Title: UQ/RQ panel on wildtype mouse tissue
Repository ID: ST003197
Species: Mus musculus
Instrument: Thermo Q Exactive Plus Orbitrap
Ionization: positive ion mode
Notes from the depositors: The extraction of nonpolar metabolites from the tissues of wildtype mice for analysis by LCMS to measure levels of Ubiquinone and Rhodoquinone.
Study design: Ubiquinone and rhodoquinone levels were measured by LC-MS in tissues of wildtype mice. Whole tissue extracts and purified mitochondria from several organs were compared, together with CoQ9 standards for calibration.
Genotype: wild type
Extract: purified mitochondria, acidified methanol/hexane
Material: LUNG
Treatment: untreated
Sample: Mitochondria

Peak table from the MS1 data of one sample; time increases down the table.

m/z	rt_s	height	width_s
808.750	406	3.0e4	5
974.754	406	2.4e4	8
975.757	406	2.4e4	12
609.599	406	1.4e4	8
792.589	406	2.2e4	12
673.537	406	2.0e4	6
917.703	407	2.6e4	9
637.596	407	2.1e4	9
829.668	407	1.5e4	6
673.523	407	1.4e4	8
636.585	408	4.1e4	4
909.684	408	2.9e4	8
656.523	408	1.7e4	33
631.550	408	1.5e4	2
958.767	408	1.5e4	6
629.502	408	1.8e4	30
790.587	408	1.5e4	27
981.798	409	1.9e4	4
689.524	409	1.8e4	12
883.661	409	1.8e4	4
954.847	409	1.5e4	5
645.505	409	2.2e4	18
677.484	409	1.6e4	12
706.504	409	1.5e4	15
956.774	410	5.9e4	22
738.544	410	1.5e4	17
891.691	411	2.2e4	6
637.604	411	1.4e4	2
618.629	411	2.3e4	22
733.548	411	1.7e4	25
700.548	411	1.6e4	12
757.467	411	1.4e4	30
686.544	412	2.3e4	17
854.588	412	1.7e4	18
832.634	412	1.5e4	35
989.720	412	1.4e4	12
614.486	412	3.2e4	58
710.505	412	2.1e4	10
990.730	412	2.0e4	10
619.438	412	1.7e4	12
728.566	412	1.4e4	12
928.841	413	5.6e4	9
774.586	413	2.0e4	77
796.528	414	3.2e4	87
615.623	414	2.7e4	6
760.582	414	2.5e4	37
753.514	414	2.3e4	55
913.716	414	1.9e4	9
927.831	414	4.7e4	9
669.424	414	3.7e4	27
904.848	414	2.6e4	14
649.437	414	2.5e4	27
817.474	414	2.0e4	9
677.475	414	2.0e4	18
605.419	414	1.9e4	18
767.531	414	1.9e4	36
705.509	414	1.7e4	31
699.407	414	1.5e4	21
777.577	414	1.4e4	34
647.467	414	1.4e4	11
622.436	414	1.4e4	12
621.444	415	4.3e4	185
878.820	415	2.0e4	13
883.778	415	1.9e4	2
633.453	415	1.4e4	22
693.470	416	1.5e4	19
702.532	417	2.1e4	4
930.868	418	2.1e4	4
689.521	418	1.4e4	10
656.531	419	1.6e4	9
914.734	419	1.7e4	8
746.561	419	1.7e4	22
776.584	419	1.5e4	4
648.462	419	1.4e4	7
857.755	419	1.4e4	7
733.548	420	1.5e4	23
791.557	420	1.8e4	14
624.600	420	1.6e4	6
853.175	420	1.5e4	12
645.499	422	1.8e4	15
650.641	422	1.7e4	19
911.690	423	5.8e4	14
937.702	423	5.1e4	30
887.719	423	2.0e4	7
886.697	423	1.9e4	21
767.527	423	1.7e4	25
666.474	423	1.6e4	10
914.704	424	1.8e4	6
619.434	424	1.6e4	25
868.711	424	1.4e4	6
610.597	424	3.9e4	4
700.552	424	1.6e4	9
825.769	424	1.4e4	8
899.755	424	1.4e4	9
649.441	425	2.1e4	18
648.473	425	1.8e4	7
930.854	425	1.6e4	6
731.503	425	1.4e4	17
640.604	425	3.5e4	12
885.683	426	2.7e4	12
939.686	426	2.5e4	5
750.524	426	2.4e4	16
702.533	426	2.2e4	18
933.796	426	1.7e4	12
957.789	427	4.2e4	14
629.502	427	1.7e4	27
863.618	427	1.6e4	23
817.448	427	2.5e4	10
883.667	427	2.2e4	6
690.527	427	1.8e4	17
647.460	427	1.4e4	20
714.644	428	4.8e4	7
682.494	428	1.8e4	9
965.711	428	1.7e4	8
983.818	428	1.6e4	17
727.465	428	1.6e4	17
898.747	428	2.8e4	9
918.697	428	1.6e4	22
726.454	429	1.7e4	15
731.491	429	1.4e4	9
973.760	430	3.3e4	13
640.591	430	2.7e4	4
677.485	430	2.0e4	5
814.642	430	1.7e4	34
819.594	430	1.7e4	35
881.632	430	1.7e4	10
738.545	430	1.6e4	15
963.719	430	1.6e4	12
610.612	430	5.0e4	25
952.847	430	4.1e4	10
880.615	430	3.1e4	4
796.528	430	2.8e4	57
788.613	430	2.4e4	26
744.582	430	1.8e4	47
945.733	430	1.6e4	10
781.750	431	2.5e4	8
811.566	431	1.5e4	28
776.787	432	3.3e4	10
650.647	432	1.7e4	24
804.820	432	1.7e4	7
892.680	432	1.5e4	8
759.758	432	1.5e4	9
656.523	432	1.5e4	17
864.789	432	1.4e4	6
935.733	433	5.0e4	9
914.830	433	4.4e4	9
710.513	433	2.2e4	39
760.580	433	1.9e4	27
793.594	433	1.7e4	10
710.664	433	1.5e4	21
656.533	433	1.4e4	14
919.755	434	5.8e4	7
916.842	434	2.9e4	9
777.799	434	1.8e4	6
762.557	434	1.7e4	14
822.765	434	1.5e4	3
872.763	434	1.4e4	9
726.465	434	1.4e4	6
880.763	435	3.3e4	6
774.586	435	1.6e4	14
827.710	435	1.4e4	7
721.496	436	1.6e4	52
749.546	436	1.4e4	10
951.698	436	2.5e4	7
912.721	436	2.5e4	4
791.546	436	1.7e4	15
832.633	436	1.5e4	54
674.507	436	1.4e4	60
631.544	437	2.3e4	30
891.838	437	2.0e4	9
943.716	437	1.5e4	48
938.712	437	1.5e4	12
967.669	437	1.4e4	17
911.703	438	4.4e4	8
767.536	438	1.5e4	8
747.528	439	1.6e4	11
841.730	440	4.8e4	7
857.692	440	3.7e4	8
642.513	440	3.3e4	100
891.670	440	2.3e4	17
912.708	440	2.2e4	10
792.579	440	2.0e4	8
677.471	440	1.7e4	4
649.432	440	1.6e4	6
836.770	441	4.2e4	7
682.486	441	2.0e4	19
689.530	441	1.9e4	31
859.691	441	1.4e4	8
727.464	441	1.7e4	20
910.706	442	2.7e4	3
790.580	442	1.4e4	15
858.684	443	2.4e4	7
817.448	443	2.2e4	7
640.596	443	2.1e4	17
726.456	443	1.6e4	4
702.523	443	2.1e4	6
661.497	443	1.9e4	5
788.898	443	1.9e4	26
751.515	443	1.6e4	4
612.506	443	1.6e4	72
690.532	444	1.6e4	6
601.474	444	1.5e4	9
629.495	444	1.7e4	6
836.586	446	1.6e4	98
968.719	446	1.4e4	5
744.588	447	1.6e4	4
991.743	448	1.6e4	11
601.467	448	1.5e4	4
700.556	448	1.7e4	22
965.728	449	5.1e4	15
975.764	449	2.6e4	14
788.610	449	2.1e4	52
941.703	449	1.8e4	8
705.514	449	1.7e4	37
693.470	449	1.7e4	14
791.557	449	1.6e4	12
627.665	449	1.6e4	15
927.785	449	1.5e4	7
892.692	449	1.4e4	16
766.529	449	4.2e4	22
935.812	449	3.4e4	6
835.574	449	2.4e4	87
992.744	449	2.3e4	15
649.445	449	2.0e4	26
691.517	449	1.4e4	6
746.557	450	1.6e4	12
707.476	450	1.4e4	10
930.853	451	5.9e4	9
686.541	451	2.8e4	46
605.417	451	2.1e4	40
867.689	451	2.0e4	6
968.733	451	1.6e4	6
626.669	451	2.8e4	31
633.644	451	2.1e4	33
643.365	451	1.7e4	5
611.605	451	1.6e4	6
858.667	451	1.6e4	10
761.581	451	1.5e4	25
891.688	451	1.5e4	6
733.551	451	1.5e4	7
651.454	451	1.4e4	6
601.477	452	1.7e4	4
958.891	452	1.6e4	9
706.518	452	1.5e4	5
669.425	453	3.0e4	39
677.483	453	2.1e4	4
775.577	453	1.9e4	55
656.525	453	1.8e4	14
648.468	453	1.4e4	17
774.448	453	1.4e4	12
905.840	454	5.5e4	13
751.528	454	1.6e4	14
746.564	454	1.6e4	12
629.492	454	1.6e4	4
793.579	454	1.6e4	15
968.719	454	1.4e4	7
792.581	454	1.7e4	14
633.456	454	1.5e4	25
619.425	454	1.5e4	16
854.577	455	1.4e4	5
686.401	456	2.9e4	11
702.534	456	2.3e4	57
693.470	456	1.7e4	11
901.747	456	1.5e4	12
941.713	457	3.1e4	27
753.510	457	2.1e4	11
932.883	457	1.8e4	14
937.715	457	1.7e4	4
744.580	457	1.6e4	33
733.553	458	1.6e4	4
929.836	458	1.4e4	6
760.579	459	2.3e4	34
732.801	459	1.8e4	29
817.471	459	1.9e4	7
774.581	459	1.7e4	27
791.546	459	1.6e4	4
886.704	459	1.4e4	7
747.550	459	1.4e4	5
939.714	460	4.8e4	22
879.831	460	3.5e4	5
942.724	460	1.6e4	9
601.476	460	1.6e4	7
814.636	461	1.4e4	13
858.772	462	1.5e4	8
913.705	462	4.6e4	18
933.808	462	2.1e4	6
774.572	462	1.5e4	6
861.598	462	1.4e4	15
710.517	463	2.1e4	11
950.765	463	1.5e4	7
731.493	463	1.4e4	10
638.609	464	2.1e4	22
642.371	464	3.6e4	87
748.553	464	2.2e4	57
792.583	464	2.1e4	2
937.712	464	2.0e4	6
935.693	464	1.7e4	10
915.700	465	2.3e4	17
945.725	465	1.4e4	23
738.542	465	1.4e4	32
817.449	465	2.2e4	6
686.530	465	2.2e4	4
791.550	465	1.9e4	33
733.557	465	1.5e4	6
682.482	466	1.7e4	6
843.680	466	1.6e4	21
891.676	466	1.6e4	18
870.710	467	2.6e4	22
937.726	467	2.2e4	10
909.672	467	2.2e4	11
702.524	467	2.0e4	12
727.464	467	1.7e4	26
814.651	467	1.7e4	9
619.423	467	1.6e4	4
836.574	467	1.5e4	4
757.466	467	1.4e4	18
730.565	468	2.2e4	11
601.468	468	1.8e4	8
811.563	468	1.5e4	38
943.708	468	1.4e4	6
614.491	468	2.5e4	10
750.524	468	2.3e4	58
753.517	468	2.0e4	3
677.485	468	1.7e4	9
690.526	468	1.7e4	34
774.584	469	1.6e4	4
790.589	469	1.6e4	31
656.529	472	1.4e4	8
761.577	472	1.4e4	26
911.708	472	3.7e4	18
648.475	472	1.7e4	13
863.622	472	1.7e4	17
726.451	472	1.5e4	8
717.560	472	1.5e4	9
858.669	472	1.4e4	9
619.432	472	1.4e4	6
689.526	473	1.7e4	15
874.795	473	2.1e4	10
884.679	473	1.8e4	10
853.729	473	1.4e4	6
792.589	474	2.4e4	14
872.733	475	2.1e4	11
762.560	475	1.7e4	37
746.561	475	1.6e4	27
886.703	476	1.4e4	14
916.843	477	4.0e4	14
700.554	477	1.6e4	26
841.667	477	1.5e4	19
936.711	477	1.4e4	8
937.745	478	4.3e4	14
913.730	478	3.2e4	11
867.684	478	2.8e4	32
645.506	478	2.0e4	53
884.688	478	1.9e4	4
863.607	478	1.6e4	9
659.518	478	1.5e4	20
733.545	478	1.5e4	7
819.591	478	1.5e4	18
837.591	478	1.4e4	18
917.861	478	2.3e4	9
874.790	478	2.2e4	12
666.465	478	2.0e4	43
917.697	478	1.4e4	6
673.524	479	1.6e4	15
912.741	480	4.6e4	14
669.625	480	3.8e4	34
793.590	480	2.0e4	8
661.505	480	2.1e4	25
748.555	480	1.9e4	7
925.758	480	1.9e4	3
941.723	480	1.6e4	2
914.738	480	1.5e4	3
686.422	481	3.7e4	21
773.437	481	3.3e4	11
817.448	481	2.7e4	16
899.746	481	2.4e4	6
682.485	481	2.4e4	41
910.696	481	1.8e4	18
940.745	481	1.4e4	4
872.745	481	1.8e4	2
689.527	481	1.5e4	6
641.593	481	1.8e4	26
733.559	481	1.7e4	2
648.476	481	1.5e4	1
730.433	481	1.8e4	1
751.524	481	1.6e4	2
851.785	481	1.4e4	1
629.503	481	1.9e4	62
605.421	481	1.7e4	2
673.531	481	1.6e4	2
638.604	481	5.1e4	11
705.506	482	1.4e4	2
870.728	482	2.8e4	2
892.849	482	1.9e4	10
751.540	482	1.5e4	2
945.729	482	1.4e4	2
927.720	482	1.7e4	11
879.600	482	3.1e4	20
902.835	482	2.6e4	9
750.534	482	2.0e4	1
